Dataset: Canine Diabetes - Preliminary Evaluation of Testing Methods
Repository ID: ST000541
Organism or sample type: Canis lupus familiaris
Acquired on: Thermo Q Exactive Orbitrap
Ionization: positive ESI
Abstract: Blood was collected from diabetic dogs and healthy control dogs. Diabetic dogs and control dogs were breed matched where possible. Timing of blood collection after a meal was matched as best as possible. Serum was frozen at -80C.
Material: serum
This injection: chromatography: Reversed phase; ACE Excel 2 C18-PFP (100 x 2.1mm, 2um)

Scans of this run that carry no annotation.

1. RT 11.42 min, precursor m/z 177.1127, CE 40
71.0335; 64 | 91.0541; 93 | 114.9945; 67 | 120.0814; 100

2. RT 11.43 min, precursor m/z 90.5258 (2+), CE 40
56.3376; 61 | 56.9651; 100 | 58.2590; 66 | 103.2938; 66 | 136.1073; 67 | 152.7716; 67 |
179.8493; 85

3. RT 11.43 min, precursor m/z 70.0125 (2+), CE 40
53.6715; 51 | 63.6553; 63 | 64.5985; 40 | 86.7756; 44 | 92.0750; 100

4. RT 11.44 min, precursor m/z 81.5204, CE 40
53.7483; 12 | 54.0342; 100 | 56.1935; 13 | 56.9651; 29

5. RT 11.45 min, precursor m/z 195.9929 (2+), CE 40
60.8248; 48 | 64.2239; 46 | 65.3310; 49 | 67.9350; 60 | 68.9426; 64 | 72.8398; 47 |
72.9370; 51 | 97.3028; 50 | 99.5765; 50 | 102.9479; 70 | 103.9566; 50 | 113.9635; 100 |
131.9741; 81 | 149.9610; 50 | 155.9749; 65 | 160.5908; 76 | 162.4511; 54 | 166.1241; 59 |
190.9875; 52 | 336.4669; 50

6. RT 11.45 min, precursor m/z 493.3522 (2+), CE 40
83.6876; 10 | 89.0594; 100 | 96.3979; 12 | 101.0965; 17 | 117.5607; 9 | 118.5890; 10 |
133.0861; 20 | 176.0792; 12 | 290.0781; 11 | 572.8373; 11 | 610.6537; 14 | 686.6445; 14

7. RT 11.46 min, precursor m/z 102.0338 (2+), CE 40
56.9651; 75 | 58.5050; 3 | 59.0606; 16 | 60.0447; 100 | 61.0399; 12 | 67.5101; 31 |
76.5151; 35 | 79.0178; 24 | 85.5205; 7 | 88.0230; 30 | 97.0282; 3

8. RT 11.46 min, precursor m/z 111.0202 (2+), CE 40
56.9653; 4 | 73.7539; 4 | 76.5151; 19 | 85.5203; 21 | 87.0041; 85 | 87.2973; 5 |
87.5042; 4 | 88.0040; 64 | 88.5033; 5 | 89.0021; 5 | 96.0092; 27 | 96.5103; 4 |
97.0096; 100 | 98.0074; 15 | 98.5117; 4 | 106.0146; 17 | 113.9633; 35 | 115.9638; 25 |
116.9716; 9 | 118.2894; 4 | 125.0486; 4 | 125.3217; 4 | 131.9741; 17 | 133.9744; 9 |
139.2204; 4

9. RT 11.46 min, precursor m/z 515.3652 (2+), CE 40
78.6072; 11 | 87.0441; 18 | 89.0596; 100 | 124.3489; 13 | 185.1120; 12 | 215.7874; 11 |
509.2661; 15

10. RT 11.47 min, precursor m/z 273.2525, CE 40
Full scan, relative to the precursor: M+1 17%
51.3040; 87 | 53.0632; 87 | 60.1814; 86 | 69.4960; 87 | 91.3298; 84 | 163.8347; 100 |
171.3783; 90 | 171.9564; 78 | 215.7067; 87

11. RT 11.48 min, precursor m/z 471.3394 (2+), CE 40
87.0441; 16 | 89.0596; 100 | 98.9130; 12 | 101.0962; 17 | 119.0675; 10 | 133.0860; 18 |
145.1235; 10 | 768.4335; 12

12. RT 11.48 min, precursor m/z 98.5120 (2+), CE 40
56.0499; 14 | 56.9652; 21 | 57.0451; 100 | 57.0531; 19 | 71.0492; 14 | 72.0445; 18 |
119.5154; 9 | 133.7140; 9

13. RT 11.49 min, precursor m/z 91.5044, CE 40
62.1746; 100 | 67.8328; 82 | 77.7958; 84

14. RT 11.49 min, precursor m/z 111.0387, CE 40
55.0314; 5 | 60.0450; 5 | 72.9369; 5 | 87.0040; 99 | 88.0041; 77 | 89.0020; 6 |
90.9481; 5 | 96.0098; 37 | 97.0095; 100 | 98.0070; 23 | 106.0149; 12

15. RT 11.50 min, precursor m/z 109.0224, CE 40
71.9402; 4 | 72.9372; 4 | 74.9975; 12 | 77.9987; 6 | 84.0027; 5 | 86.0064; 12 |
87.0040; 100 | 95.0117; 4 | 96.0092; 23 | 98.0134; 3

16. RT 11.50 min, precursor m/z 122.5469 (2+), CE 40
56.9650; 86 | 58.5047; 9 | 67.5099; 38 | 70.0125; 8 | 76.5152; 39 | 79.0179; 79 |
85.5206; 4 | 88.0231; 100 | 88.5249; 5 | 90.5258; 6 | 97.0285; 10 | 99.5309; 7

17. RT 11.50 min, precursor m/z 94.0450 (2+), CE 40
59.5213; 17 | 62.0240; 3 | 68.5265; 11 | 71.0291; 100 | 71.5296; 13 | 72.0279; 6 |
80.0343; 43 | 80.5350; 7 | 82.5371; 12 | 100.0241; 4

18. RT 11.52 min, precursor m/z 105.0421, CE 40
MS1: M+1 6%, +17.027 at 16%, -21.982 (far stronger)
58.0655; 44 | 60.9580; 86 | 64.0158; 74 | 90.0195; 22 | 98.8772; 13 | 105.0450; 100

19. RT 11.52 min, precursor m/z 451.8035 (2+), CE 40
65.8662; 78 | 81.3002; 68 | 86.1744; 81 | 167.0343; 81 | 432.8803; 100 | 649.6580; 86 |
652.6591; 96

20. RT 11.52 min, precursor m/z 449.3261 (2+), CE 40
63.4656; 11 | 63.7057; 10 | 66.3089; 10 | 89.0595; 100 | 92.0829; 14 | 101.0963; 14 |
112.4456; 11 | 133.0860; 18 | 162.6801; 10 | 198.7905; 11 | 316.4235; 11 | 355.3655; 13 |
499.3179; 11

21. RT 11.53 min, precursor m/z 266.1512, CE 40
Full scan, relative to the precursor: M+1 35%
56.6303; 76 | 59.8852; 94 | 78.8941; 84 | 82.9376; 78 | 85.5218; 79 | 219.7117; 100

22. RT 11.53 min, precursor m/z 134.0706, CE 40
67.0656; 3 | 71.0290; 4 | 80.9952; 4 | 89.0022; 23 | 90.0008; 75 | 91.0006; 23 |
92.0816; 3 | 98.0073; 23 | 99.0060; 100 | 100.0060; 33 | 101.0114; 3 | 108.0115; 15 |
117.9595; 7 | 118.9598; 6 | 119.9569; 21 | 120.9649; 12 | 131.8387; 3 | 134.0712; 31

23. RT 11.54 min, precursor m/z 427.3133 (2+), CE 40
83.0857; 7 | 85.0199; 6 | 87.0441; 11 | 89.0595; 100 | 95.4716; 7 | 101.0960; 10 |
104.4318; 8 | 110.7859; 6 | 116.1884; 7 | 127.6627; 7 | 133.0861; 15 | 145.1229; 11 |
159.1386; 8 | 355.6235; 7 | 374.4663; 7 | 838.6103; 8

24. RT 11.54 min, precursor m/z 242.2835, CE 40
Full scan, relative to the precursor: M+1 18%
57.0702; 100 | 85.9804; 65 | 132.8181; 78 | 212.5533; 66 | 242.2865; 80

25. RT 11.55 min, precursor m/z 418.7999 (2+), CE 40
59.0496; 38 | 61.4297; 23 | 61.4662; 23 | 80.9073; 22 | 89.0596; 100 | 96.8700; 23 |
100.2310; 25 | 209.8374; 23 | 212.4094; 24 | 285.5782; 27

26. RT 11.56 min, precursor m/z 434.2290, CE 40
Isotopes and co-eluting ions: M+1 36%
51.1374; 56 | 54.3948; 53 | 77.0418; 100 | 79.3870; 63 | 93.0367; 99 | 107.5177; 57 |
116.9063; 71 | 120.4454; 61

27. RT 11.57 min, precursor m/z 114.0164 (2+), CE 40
55.0546; 4 | 59.5214; 9 | 62.0240; 4 | 68.5266; 6 | 71.0291; 100 | 71.5298; 6 |
74.0600; 3 | 80.0344; 44 | 82.5371; 20 | 91.0009; 4 | 99.0060; 5 | 100.0058; 3

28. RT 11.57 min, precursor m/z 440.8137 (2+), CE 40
67.6198; 42 | 89.0596; 100 | 95.9110; 44 | 103.4124; 43 | 122.3200; 43 | 126.2069; 43 |
299.7358; 59 | 615.6315; 63 | 616.9683; 57

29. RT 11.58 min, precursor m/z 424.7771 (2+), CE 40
86.0967; 36 | 102.8562; 16 | 199.9944; 17 | 238.6623; 19 | 343.1953; 100 | 361.2057; 22 |
437.9296; 19 | 469.7846; 17 | 506.3605; 42

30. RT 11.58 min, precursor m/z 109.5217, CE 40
72.9372; 6 | 74.9975; 8 | 77.9986; 5 | 84.0029; 7 | 86.0063; 4 | 87.0040; 100 |
90.9474; 4 | 96.0094; 22
